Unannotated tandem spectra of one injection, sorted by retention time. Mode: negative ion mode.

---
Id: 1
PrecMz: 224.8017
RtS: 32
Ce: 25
masses: [126.903, 224.801]
heights: [6, 100]

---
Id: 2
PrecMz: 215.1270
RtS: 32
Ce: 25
masses: [214.958, 215.008, 215.047, 215.056, 215.126]
heights: [1, 100, 1, 1, 1]

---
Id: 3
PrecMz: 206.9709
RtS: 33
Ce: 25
masses: [118.991, 121.028, 162.981, 206.971]
heights: [15, 2, 100, 47]

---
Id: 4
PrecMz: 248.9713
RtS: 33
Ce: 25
masses: [112.984, 126.904, 136.908, 152.916, 180.910, 180.970, 198.921, 220.903, 248.971]
heights: [57, 2, 3, 3, 55, 1, 3, 2, 100]

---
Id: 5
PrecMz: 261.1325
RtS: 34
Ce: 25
masses: [90.932, 93.892, 110.910, 125.095, 126.903, 146.921, 187.096, 214.925, 217.085, 261.133]
heights: [8, 5, 5, 51, 40, 7, 100, 18, 4, 51]

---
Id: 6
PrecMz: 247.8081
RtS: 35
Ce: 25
masses: [175.096, 247.808]
heights: [3, 100]

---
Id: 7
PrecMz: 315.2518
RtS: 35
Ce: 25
masses: [112.983, 126.902, 178.947, 231.110, 246.882, 246.943, 269.208, 279.031, 287.221, 297.242, 315.252]
heights: [2, 2, 5, 2, 2, 1, 1, 1, 3, 3, 100]

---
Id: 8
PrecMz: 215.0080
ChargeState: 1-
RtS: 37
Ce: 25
masses: [214.959, 215.008, 215.047, 215.056]
heights: [1, 100, 1, 1]

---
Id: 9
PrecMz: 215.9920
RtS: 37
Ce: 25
masses: [144.007, 215.991]
heights: [2, 100]

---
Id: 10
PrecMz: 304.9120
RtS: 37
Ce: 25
masses: [146.959, 158.977, 174.954, 304.912]
heights: [19, 3, 100, 4]

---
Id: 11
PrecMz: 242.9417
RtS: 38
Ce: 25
masses: [146.959, 174.954]
heights: [29, 100]

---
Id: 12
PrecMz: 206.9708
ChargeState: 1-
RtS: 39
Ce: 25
masses: [118.991, 162.981, 206.971]
heights: [15, 100, 47]

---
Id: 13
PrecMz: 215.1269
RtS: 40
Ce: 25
masses: [214.959, 215.008, 215.047, 215.057, 215.126]
heights: [1, 100, 1, 1, 1]

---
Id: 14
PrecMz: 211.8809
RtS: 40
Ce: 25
masses: [126.903, 211.881]
heights: [100, 24]

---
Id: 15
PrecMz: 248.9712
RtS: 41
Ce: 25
masses: [112.984, 136.908, 152.916, 180.910, 198.921, 220.903, 229.855, 248.971]
heights: [97, 4, 3, 82, 5, 3, 2, 100]

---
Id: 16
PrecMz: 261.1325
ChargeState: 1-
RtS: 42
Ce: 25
masses: [90.932, 92.068, 97.943, 125.095, 126.903, 128.055, 187.096, 214.924, 215.007, 227.138, 256.845, 261.133]
heights: [10, 4, 5, 54, 16, 5, 100, 21, 5, 9, 5, 64]

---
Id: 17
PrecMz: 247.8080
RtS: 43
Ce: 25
masses: [115.020, 187.130, 200.137, 247.808]
heights: [2, 2, 2, 100]

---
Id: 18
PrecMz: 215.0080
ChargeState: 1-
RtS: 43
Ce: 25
masses: [214.958, 215.008, 215.126]
heights: [1, 100, 1]

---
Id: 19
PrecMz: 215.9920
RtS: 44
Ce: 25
masses: [144.007, 215.992]
heights: [2, 100]

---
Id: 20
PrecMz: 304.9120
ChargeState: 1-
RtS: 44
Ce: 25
masses: [146.959, 158.976, 174.954, 304.912]
heights: [18, 5, 100, 4]

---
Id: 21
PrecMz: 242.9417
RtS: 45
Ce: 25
masses: [146.959, 174.954]
heights: [28, 100]

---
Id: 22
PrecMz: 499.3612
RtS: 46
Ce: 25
masses: [94.929, 120.131, 125.095, 126.903, 140.089, 174.954, 187.096, 226.962, 243.122, 244.110, 255.231, 261.132, 294.885, 499.360]
heights: [7, 7, 90, 7, 8, 21, 54, 7, 44, 7, 100, 57, 45, 42]

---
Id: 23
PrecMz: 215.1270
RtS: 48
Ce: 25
masses: [214.958, 215.008, 215.046, 215.056, 215.126]
heights: [1, 100, 1, 1, 1]

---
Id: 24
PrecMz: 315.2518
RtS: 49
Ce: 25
masses: [112.984, 178.948, 231.127, 246.882, 246.942, 287.219, 315.252]
heights: [3, 5, 1, 2, 2, 2, 100]

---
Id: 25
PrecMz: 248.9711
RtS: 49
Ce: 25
masses: [112.984, 136.908, 152.915, 180.910, 198.921, 229.865, 248.971]
heights: [71, 2, 2, 56, 2, 2, 100]

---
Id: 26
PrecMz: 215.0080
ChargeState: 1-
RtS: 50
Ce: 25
masses: [215.008, 215.047, 215.057, 215.127]
heights: [100, 1, 1, 1]

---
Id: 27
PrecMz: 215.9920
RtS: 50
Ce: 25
masses: [144.007, 215.992]
heights: [3, 100]

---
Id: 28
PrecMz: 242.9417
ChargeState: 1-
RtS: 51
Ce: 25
masses: [146.959, 174.954]
heights: [32, 100]

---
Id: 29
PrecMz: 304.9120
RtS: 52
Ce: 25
masses: [111.018, 146.959, 174.954, 304.913]
heights: [3, 20, 100, 3]

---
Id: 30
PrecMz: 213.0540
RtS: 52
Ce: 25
masses: [78.917, 79.993, 116.077, 145.060, 151.111, 169.085, 169.121, 184.948, 197.207, 197.990, 213.053]
heights: [16, 7, 6, 14, 15, 27, 34, 8, 7, 27, 100]

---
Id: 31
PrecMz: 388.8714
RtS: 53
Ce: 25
masses: [76.919, 125.672, 174.954, 226.418, 301.542, 338.720]
heights: [30, 30, 100, 33, 62, 36]

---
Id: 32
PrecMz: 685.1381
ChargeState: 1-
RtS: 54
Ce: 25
masses: [112.984, 135.063, 161.044, 228.971, 238.211, 383.116, 494.187, 511.082, 519.098]
heights: [84, 26, 55, 37, 24, 100, 27, 25, 32]

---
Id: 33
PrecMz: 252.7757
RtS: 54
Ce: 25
masses: [110.923, 126.903, 206.058, 252.776]
heights: [3, 74, 2, 100]

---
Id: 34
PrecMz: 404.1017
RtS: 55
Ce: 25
masses: [92.030, 99.948, 120.081, 122.083, 125.932, 141.866, 142.874, 157.861, 176.076, 183.877, 196.883, 197.892, 236.891, 255.898, 291.283, 323.204, 341.284, 367.925]
heights: [2, 2, 2, 3, 2, 3, 3, 4, 3, 8, 3, 23, 7, 44, 2, 2, 2, 100]

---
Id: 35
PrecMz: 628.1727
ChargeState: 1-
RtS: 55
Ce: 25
masses: [79.956, 124.006]
heights: [4, 100]

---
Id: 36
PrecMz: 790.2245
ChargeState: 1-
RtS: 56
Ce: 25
masses: [79.956, 124.006, 790.223]
heights: [5, 100, 4]

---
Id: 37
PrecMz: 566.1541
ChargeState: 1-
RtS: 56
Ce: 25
masses: [124.006, 161.044, 265.876, 267.071, 414.069, 431.438, 498.284, 566.153]
heights: [58, 45, 33, 86, 47, 32, 37, 100]

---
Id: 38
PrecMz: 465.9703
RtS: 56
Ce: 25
masses: [79.956, 124.006]
heights: [3, 100]

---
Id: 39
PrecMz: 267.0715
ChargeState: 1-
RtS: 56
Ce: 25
masses: [135.029, 267.071]
heights: [55, 100]

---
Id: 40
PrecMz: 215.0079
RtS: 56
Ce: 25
masses: [89.023, 101.023, 113.023, 119.033, 179.054, 215.008]
heights: [1, 1, 1, 1, 1, 100]

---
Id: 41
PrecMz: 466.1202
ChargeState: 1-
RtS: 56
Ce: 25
masses: [79.956, 124.006]
heights: [3, 100]

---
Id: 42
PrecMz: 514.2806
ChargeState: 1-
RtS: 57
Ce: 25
masses: [128.567, 514.281]
heights: [1, 100]

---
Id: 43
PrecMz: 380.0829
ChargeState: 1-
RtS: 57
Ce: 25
masses: [89.023, 90.026, 97.028, 101.023, 102.026, 113.023, 119.033, 143.033, 144.037, 161.044, 162.047, 179.054, 180.058, 221.065, 222.068, 264.079, 282.090, 380.083]
heights: [26, 12, 15, 35, 15, 17, 10, 9, 14, 59, 67, 32, 41, 22, 44, 16, 14, 100]

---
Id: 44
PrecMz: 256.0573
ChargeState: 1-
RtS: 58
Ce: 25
masses: [83.012, 86.927, 89.023, 100.039, 101.023, 119.033, 124.006, 142.049, 144.881, 152.034, 166.016, 168.029, 196.023, 220.081, 256.054]
heights: [4, 3, 15, 19, 53, 98, 100, 7, 3, 4, 11, 18, 20, 16, 81]

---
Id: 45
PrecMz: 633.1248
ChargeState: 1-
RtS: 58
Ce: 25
masses: [89.023, 101.022, 124.833, 128.958, 131.034, 143.034, 143.058, 161.044, 179.054, 209.823, 221.064, 263.075, 305.024, 341.107, 383.117, 467.077]
heights: [7, 19, 8, 24, 6, 14, 7, 100, 23, 8, 8, 9, 17, 14, 97, 28]

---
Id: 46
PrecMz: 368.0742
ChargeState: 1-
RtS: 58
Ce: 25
masses: [79.955, 124.006, 308.084]
heights: [4, 100, 5]

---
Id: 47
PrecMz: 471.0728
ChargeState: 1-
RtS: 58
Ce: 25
masses: [89.023, 97.064, 101.022, 113.022, 124.005, 126.903, 128.034, 128.958, 129.037, 143.033, 161.044, 179.054, 221.065, 263.075, 267.070, 305.026, 335.059, 341.108]
heights: [6, 4, 14, 5, 4, 4, 12, 100, 6, 9, 42, 16, 31, 4, 12, 23, 4, 5]

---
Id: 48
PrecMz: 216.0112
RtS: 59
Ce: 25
masses: [89.023, 144.007, 148.042, 180.058, 216.011]
heights: [1, 2, 1, 1, 100]

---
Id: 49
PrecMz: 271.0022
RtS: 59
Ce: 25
masses: [89.023, 91.027, 124.006, 135.029, 173.007, 271.003]
heights: [8, 2, 100, 4, 2, 8]

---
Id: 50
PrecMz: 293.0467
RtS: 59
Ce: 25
masses: [112.984, 124.006, 157.010, 157.035, 220.145, 221.153, 236.103]
heights: [100, 5, 3, 3, 2, 7, 10]

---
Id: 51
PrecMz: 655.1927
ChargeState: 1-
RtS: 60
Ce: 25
masses: [80.028, 123.031, 151.024, 161.044, 179.054, 229.907, 254.746, 267.071, 335.056, 383.117]
heights: [7, 7, 100, 18, 9, 7, 6, 10, 11, 18]

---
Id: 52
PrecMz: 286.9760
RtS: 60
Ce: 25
masses: [79.956, 112.984, 124.006, 135.029, 139.982, 151.024, 203.081]
heights: [2, 2, 100, 4, 3, 3, 4]

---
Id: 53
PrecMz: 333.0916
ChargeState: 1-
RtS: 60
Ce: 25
masses: [89.023, 110.023, 112.984, 200.054, 243.060]
heights: [100, 3, 5, 5, 29]

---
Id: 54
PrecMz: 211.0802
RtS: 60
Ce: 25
masses: [83.012, 85.028, 89.023, 97.028, 101.023, 113.022, 115.038, 119.033, 131.033, 142.997, 143.033, 149.044, 149.095, 151.025, 167.105, 167.142, 193.070, 211.080]
heights: [1, 2, 6, 1, 18, 2, 2, 4, 2, 1, 1, 2, 1, 3, 3, 4, 10, 100]

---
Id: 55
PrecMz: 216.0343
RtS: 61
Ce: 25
masses: [89.023, 104.034, 144.007, 148.042]
heights: [20, 46, 67, 100]

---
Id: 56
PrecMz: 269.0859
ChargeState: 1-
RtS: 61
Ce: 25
masses: [89.023, 119.033]
heights: [100, 3]

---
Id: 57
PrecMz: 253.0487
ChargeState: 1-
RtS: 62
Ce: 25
masses: [124.006, 125.009, 253.049]
heights: [1, 1, 100]

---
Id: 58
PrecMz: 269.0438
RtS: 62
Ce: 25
masses: [89.023, 119.033, 179.054, 269.044]
heights: [100, 2, 2, 10]

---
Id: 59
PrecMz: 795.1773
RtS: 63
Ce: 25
masses: [101.022, 112.984, 124.005, 143.034, 161.044, 179.054, 191.993, 221.064, 256.125, 281.086, 341.108, 383.119, 425.126, 467.080, 545.169, 557.775, 587.178, 629.125]
heights: [19, 11, 13, 10, 84, 24, 17, 16, 10, 11, 20, 42, 19, 19, 100, 10, 9, 17]

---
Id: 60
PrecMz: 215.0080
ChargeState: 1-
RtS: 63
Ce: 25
masses: [214.959, 214.969, 215.008, 215.056, 215.127]
heights: [1, 1, 100, 1, 1]

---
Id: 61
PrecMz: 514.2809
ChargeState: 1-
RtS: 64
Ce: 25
masses: [124.005, 128.567, 267.071, 514.281]
heights: [1, 1, 1, 100]

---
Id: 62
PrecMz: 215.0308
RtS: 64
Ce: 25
masses: [214.959, 214.969, 215.008, 215.047, 215.057, 215.126]
heights: [1, 1, 100, 1, 1, 1]

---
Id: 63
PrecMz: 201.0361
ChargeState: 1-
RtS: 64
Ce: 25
masses: [89.023, 139.111, 183.101, 201.036]
heights: [100, 4, 2, 11]

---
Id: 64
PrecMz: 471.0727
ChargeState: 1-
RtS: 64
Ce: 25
masses: [89.022, 97.064, 101.022, 110.935, 112.984, 113.022, 114.144, 128.958, 143.033, 159.063, 161.043, 179.054, 221.065, 226.991, 267.071, 284.126, 305.025, 335.057]
heights: [9, 8, 11, 6, 5, 7, 5, 100, 9, 7, 43, 15, 27, 5, 20, 5, 19, 7]

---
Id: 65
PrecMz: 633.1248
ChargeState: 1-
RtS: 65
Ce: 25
masses: [101.023, 110.938, 128.958, 143.033, 161.043, 168.051, 179.054, 184.114, 197.219, 221.065, 263.076, 281.082, 305.027, 341.107, 383.117, 467.078]
heights: [22, 8, 30, 15, 90, 6, 30, 6, 6, 17, 8, 8, 13, 13, 100, 38]

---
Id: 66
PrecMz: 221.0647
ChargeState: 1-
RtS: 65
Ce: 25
masses: [83.012, 85.028, 87.007, 89.022, 95.012, 99.007, 101.023, 111.006, 113.023, 129.017, 131.033, 131.155, 135.029, 152.046, 161.043, 177.033, 177.089, 221.064]
heights: [11, 28, 11, 7, 3, 10, 96, 3, 30, 5, 19, 2, 4, 4, 5, 5, 4, 100]

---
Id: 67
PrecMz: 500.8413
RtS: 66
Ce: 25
masses: [97.129, 110.930, 112.984, 124.006, 125.096, 126.098, 180.971, 187.095, 226.858, 243.122, 248.958, 255.230, 256.233, 261.131]
heights: [6, 7, 100, 5, 17, 7, 16, 12, 20, 8, 10, 9, 16, 9]

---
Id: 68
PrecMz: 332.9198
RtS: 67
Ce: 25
masses: [89.023, 112.984, 180.971, 200.055, 243.060]
heights: [100, 60, 4, 6, 28]

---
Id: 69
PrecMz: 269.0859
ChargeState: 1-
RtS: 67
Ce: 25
masses: [89.023]
heights: [100]

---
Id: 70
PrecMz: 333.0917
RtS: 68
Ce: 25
masses: [89.023, 110.023, 112.984, 180.971, 200.054, 228.148, 243.060]
heights: [100, 2, 59, 3, 5, 3, 29]

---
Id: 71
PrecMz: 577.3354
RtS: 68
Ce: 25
masses: [89.023, 115.111, 157.010, 228.054, 281.053]
heights: [100, 7, 15, 22, 8]

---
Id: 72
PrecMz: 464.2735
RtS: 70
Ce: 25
masses: [77.068, 89.023, 144.894, 147.046, 190.779, 227.131, 227.968]
heights: [6, 100, 6, 7, 7, 18, 8]

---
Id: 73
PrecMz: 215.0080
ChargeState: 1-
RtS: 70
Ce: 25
masses: [214.958, 215.008, 215.126]
heights: [1, 100, 1]

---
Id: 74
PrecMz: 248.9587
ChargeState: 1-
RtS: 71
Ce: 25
masses: [85.963, 112.984, 135.029, 142.991, 151.024, 164.894, 180.911, 181.068, 203.012, 227.247]
heights: [2, 100, 3, 4, 11, 2, 4, 2, 4, 6]

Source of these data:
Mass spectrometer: Thermo Q Exactive Plus Orbitrap
Sample: method: negative mode, reversed phase C18; run type: pooled QC; chromatography: Reversed phase; ACQUITY UPLC CSH C18 (100 x 2.1mm,1.7um); material: Liver
Project: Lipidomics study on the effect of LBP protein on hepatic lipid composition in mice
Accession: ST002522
